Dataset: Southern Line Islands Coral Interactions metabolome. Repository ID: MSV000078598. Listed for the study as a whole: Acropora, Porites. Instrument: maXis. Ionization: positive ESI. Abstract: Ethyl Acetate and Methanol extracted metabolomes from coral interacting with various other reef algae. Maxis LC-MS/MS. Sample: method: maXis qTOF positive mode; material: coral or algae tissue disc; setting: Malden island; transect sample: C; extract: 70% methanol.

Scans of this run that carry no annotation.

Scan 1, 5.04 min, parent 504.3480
m/z (Th)	Abundance
504.3408	100
486.3486	47
440.0157	39
438.9141	34
437.2685	38
435.8919	48
423.0717	37
352.0565	45
348.2759	37
331.9131	36
330.6957	50
294.2695	35
292.1530	40
278.1979	38
273.9218	50
233.1554	34
231.8867	33
195.0986	33
174.1547	32
133.1238	36
133.1031	35
99.0668	42

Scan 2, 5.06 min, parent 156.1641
m/z (Th)	Abundance
148.9943	34
143.0298	47
133.9979	53
116.9555	100
115.0710	41
109.0870	33
109.0205	57
95.1033	60
88.9688	58

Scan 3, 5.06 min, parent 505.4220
m/z (Th)	Abundance
505.4212	100
463.3308	8
449.3969	8
447.0623	8
444.2513	5
431.1466	5
428.8806	6
393.3099	7
360.2452	5
344.9852	6
341.8977	6
319.7266	6
279.1615	6
278.2477	5
275.1717	6
266.2198	7
259.0255	5
255.1225	6
254.2140	6
250.2247	7
208.0771	8
173.1632	6

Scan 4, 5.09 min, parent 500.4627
m/z (Th)	Abundance
478.9660	70
433.0830	92
415.3611	88
361.1185	76
306.9759	82
301.0794	70
282.0523	78
255.2465	68
251.2238	72
247.1808	88
232.1687	88
227.1704	76
213.1815	88
192.1269	92
184.1038	68
177.1436	80
158.9941	80
140.1709	100
135.1409	74
133.1087	94
132.1060	100
117.1048	86

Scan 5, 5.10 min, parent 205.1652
m/z (Th)	Abundance
183.1463	49
175.0095	14
162.0734	49
157.0009	100
155.0881	29
151.1155	17
132.1106	19
120.9783	62
106.9995	46

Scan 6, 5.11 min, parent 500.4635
m/z (Th)	Abundance
486.3299	80
485.0709	67
468.3141	74
467.5348	75
443.0229	66
428.2337	79
416.9163	80
398.9591	67
393.9299	79
383.3121	69
380.6784	61
365.9648	87
321.6942	77
318.7095	90
310.9013	82
234.1747	72
221.2011	64
205.1331	74
187.1139	74
175.1728	75
119.9733	80
117.1127	100

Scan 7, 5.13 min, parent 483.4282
m/z (Th)	Abundance
470.3613	11
430.3634	25
413.3601	27
412.3518	100
365.9001	12
355.6997	11
338.3287	19
337.3059	25
324.3989	11
319.2938	21
304.2756	11
290.2203	12
262.1455	15
243.2185	17
241.2297	14
227.1822	29
213.2018	12
186.8417	16
163.0276	12
161.1650	13
159.1247	12
145.0915	12

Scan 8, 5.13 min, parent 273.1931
m/z (Th)	Abundance
253.1831	100
246.2295	24
245.1905	24
244.1697	30
243.7465	23
235.1657	29
226.1527	27
223.1889	43
213.1668	20
211.1086	20
202.9269	27
194.1379	19
189.1122	25
186.9696	21
119.1092	28
106.0893	19
92.0420	25

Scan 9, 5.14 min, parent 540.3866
m/z (Th)	Abundance
484.3304	29
471.3515	27
463.3565	36
437.3268	28
429.2517	29
423.1004	31
391.3386	32
384.6656	29
349.2647	30
336.8120	36
305.7217	27
267.1352	34
263.2959	31
262.2937	100
249.1522	26
163.1394	26
155.1054	36
150.1164	28
147.1438	32
124.0982	33
119.1050	32
94.0793	29

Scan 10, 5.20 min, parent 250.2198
m/z (Th)	Abundance
234.9765	54
231.2325	52
201.2009	41
198.9614	100
197.1251	43
192.1572	42
191.1294	42
176.9661	67
174.9937	44
170.1304	43
159.0544	58
145.1275	40
140.1026	41
134.1246	49
129.8826	49
127.0939	69
119.0333	44
118.0170	46
112.0548	63
107.1045	41
105.0851	56
100.0538	42

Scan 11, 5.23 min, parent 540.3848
m/z (Th)	Abundance
537.4310	23
537.3793	31
466.3477	22
455.9483	22
455.3280	25
412.8822	21
410.9108	28
407.8581	21
407.3196	27
398.0531	26
392.9006	21
389.0110	24
351.3995	21
347.2737	25
334.9151	26
316.0995	33
268.2425	21
267.2556	21
263.3005	29
262.2946	100
250.2908	22
115.9803	27

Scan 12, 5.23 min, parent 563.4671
m/z (Th)	Abundance
563.4607	60
557.3860	27
491.8676	20
491.3909	23
481.0986	20
476.3602	21
467.9222	34
455.8506	22
439.4105	29
433.9036	24
428.3820	28
363.2663	22
337.1445	21
320.9485	31
316.9636	26
303.9250	22
283.0706	100
251.2333	23
183.0520	22
177.0932	32
174.1337	23
173.1266	38

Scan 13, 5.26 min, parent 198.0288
m/z (Th)	Abundance
189.0000	39
177.0140	60
175.9957	74
175.0127	66
170.9935	45
170.9570	38
162.9666	32
158.9968	49
157.9893	44
157.1323	58
156.9857	86
153.1015	29
139.0890	50
138.9849	64
135.9798	53
129.0401	34
128.0832	29
122.9699	84
120.9738	100
116.9921	30
107.0077	41
91.9008	37

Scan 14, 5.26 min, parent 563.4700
m/z (Th)	Abundance
563.4680	100
561.4460	25
561.3687	27
505.3611	31
496.5181	27
472.9388	29
472.8349	27
444.1170	35
442.9977	30
428.8971	31
412.8701	26
404.2923	30
385.1615	33
360.9105	25
338.2601	30
283.0700	58
250.2186	31
248.2294	36
246.1264	25
198.1464	39
184.1038	57
177.0815	27

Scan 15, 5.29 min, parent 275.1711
m/z (Th)	Abundance
270.9702	58
251.1478	65
242.9764	52
242.1425	42
234.9907	67
233.1369	75
219.1720	45
219.1513	55
219.1270	100
216.9792	59
215.1192	80
214.1358	40
205.9121	53
203.0630	46
201.1106	57
200.9892	49
198.9666	77
187.0975	62
183.0991	60
134.9650	40
131.0216	94
110.1289	42

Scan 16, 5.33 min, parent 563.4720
m/z (Th)	Abundance
563.4728	100
549.9252	8
500.0994	7
481.2470	7
478.3564	7
473.1552	6
439.3855	7
427.9907	7
425.8480	7
417.9085	7
408.4814	9
386.0840	8
343.2645	7
322.3157	7
305.0121	8
287.0585	7
283.0672	23
268.2685	7
249.9477	6
234.9368	7
165.0668	7
111.1318	6

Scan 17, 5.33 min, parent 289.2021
m/z (Th)	Abundance
271.2074	39
251.9057	35
237.1373	31
226.1785	38
223.1295	35
222.1642	28
219.1256	33
218.1389	50
203.1465	42
201.1141	100
186.0915	31
183.0908	70
181.1182	36
160.1356	40
145.1538	32
144.1125	33
143.1083	72
131.1059	37
123.0958	34
119.9144	32
102.9071	38
90.1196	28

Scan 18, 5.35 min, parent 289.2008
m/z (Th)	Abundance
233.1949	34
221.1685	25
219.1269	100
201.1126	49
201.0090	38
189.0629	33
186.1322	30
184.9962	38
183.9148	56
183.1005	45
173.9420	49
169.1116	53
164.9776	32
161.9619	52
161.0816	39
161.0159	49
149.0890	40
146.9749	42
116.9921	41
107.1024	31
99.8747	33
84.9652	32

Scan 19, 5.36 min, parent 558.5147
m/z (Th)	Abundance
512.1494	80
465.8664	70
446.9319	75
435.8960	68
389.3998	63
364.1508	63
344.2351	83
323.0058	83
301.0828	73
299.2551	73
293.1881	82
282.2495	70
265.1836	63
262.1809	67
251.1702	83
250.2468	92
216.1707	73
175.1596	72
157.1473	67
144.0958	80
117.1084	77
115.0945	100

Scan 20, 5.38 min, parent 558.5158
m/z (Th)	Abundance
556.9303	23
500.3932	23
477.7726	25
471.8529	22
463.9823	23
442.9684	28
440.4835	30
433.2322	27
428.0401	30
410.9229	22
401.2006	24
400.9375	24
342.3616	34
311.2348	22
306.9096	27
292.1904	28
283.0670	100
274.2612	30
228.0713	28
175.1611	23
165.1208	35
117.1112	90

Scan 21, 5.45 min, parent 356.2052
m/z (Th)	Abundance
293.1061	100
277.1796	48
275.1650	90
271.9192	64
266.1926	60
265.0637	57
252.0005	57
228.1104	53
220.9761	71
211.1577	51
196.9183	59
189.1589	91
181.0780	53
159.0232	50
152.1228	52
150.1133	91
147.0907	53
147.0549	54
135.1478	47
131.1013	48
113.0092	46
95.0995	54

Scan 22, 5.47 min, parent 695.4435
m/z (Th)	Abundance
695.4446	100
693.4299	29
692.0888	35
666.4216	34
650.3948	34
644.4086	35
625.0524	28
621.2711	29
566.2651	37
549.3372	34
538.2742	35
524.0784	55
501.9795	29
453.9105	28
439.2728	28
406.7293	34
406.1074	34
376.8936	28
165.1157	41
157.0699	29
135.0714	41
119.1158	47

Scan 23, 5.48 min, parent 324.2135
m/z (Th)	Abundance
321.0555	53
306.9794	38
287.9900	39
282.9689	39
277.9522	55
268.9764	35
268.1838	47
263.9856	51
236.0731	36
232.0352	46
219.1513	36
219.1248	39
207.0133	49
155.0955	41
154.1179	45
149.1620	50
146.1195	44
132.1015	52
126.0575	55
125.0535	54
111.0667	56
109.0226	100

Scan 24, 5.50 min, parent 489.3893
m/z (Th)	Abundance
489.3884	100
465.8878	36
465.2050	37
446.9361	48
432.9960	43
431.2458	46
428.9201	41
419.2511	36
408.2884	45
403.3004	36
396.9459	36
385.9744	39
377.4464	44
321.9977	42
319.2036	46
291.9148	42
282.2061	39
279.0949	47
278.2609	45
269.1462	39
145.1250	40
115.0924	41

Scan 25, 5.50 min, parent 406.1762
m/z (Th)	Abundance
382.9186	24
350.0967	62
349.1147	26
344.0837	22
341.9014	27
341.2980	27
318.9298	24
298.1989	29
295.1237	23
262.2905	44
258.8942	24
249.1456	22
207.1470	100
199.9887	27
186.0236	25
184.1497	21
183.2271	21
164.1018	41
154.0166	29
150.0847	29
126.0527	32
122.0797	40

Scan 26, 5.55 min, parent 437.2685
m/z (Th)	Abundance
437.2670	100
434.3349	23
361.3303	25
360.3548	24
358.8789	27
356.9734	29
345.0221	27
337.1737	25
335.2795	26
307.2061	25
298.2711	25
294.9836	34
290.9532	24
273.2040	26
261.1667	31
245.1282	27
206.1550	25
205.0619	23
202.1563	24
167.0987	27
164.1095	25
133.1192	22

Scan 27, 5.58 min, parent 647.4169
m/z (Th)	Abundance
522.0481	26
462.4315	30
410.0276	25
368.1114	100
356.9659	25
350.0956	57
336.8448	26
336.7170	30
336.2825	28
332.0779	31
295.2092	27
291.2860	27
281.3106	29
270.1154	27
262.3011	51
245.1157	33
149.0939	32
147.0714	34
140.1639	26
137.1358	30
120.1172	26
119.1093	38

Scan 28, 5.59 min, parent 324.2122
m/z (Th)	Abundance
321.7263	60
284.3467	56
282.2361	52
280.3267	58
262.3066	56
252.1158	100
244.0169	54
235.1351	52
225.1827	54
203.2105	51
187.1411	59
181.0914	52
171.0793	70
152.1277	65
149.0842	51
127.0782	54
126.0521	80
121.1228	57
120.1085	58
115.0924	57
109.0205	73
105.0720	59

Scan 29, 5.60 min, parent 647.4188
m/z (Th)	Abundance
611.5161	20
577.2689	20
571.1542	21
558.8672	22
519.5135	28
508.6957	19
437.2755	46
437.2508	19
417.3106	19
411.9767	20
409.1938	22
369.1130	21
368.1630	23
368.1149	59
351.1063	21
350.0976	100
332.1451	20
332.0907	25
310.7047	19
262.2969	52
127.0580	21
119.1050	20

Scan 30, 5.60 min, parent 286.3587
m/z (Th)	Abundance
268.2522	37
254.9222	35
240.9638	35
237.0037	41
230.2287	34
215.1301	40
212.1800	32
202.1111	32
200.9384	42
198.9626	100
193.1131	34
185.1559	38
181.1236	42
181.0673	40
164.9469	42
164.0508	36
160.9502	32
157.1248	36
134.9581	57
124.0228	48
107.0983	34
75.9854	33
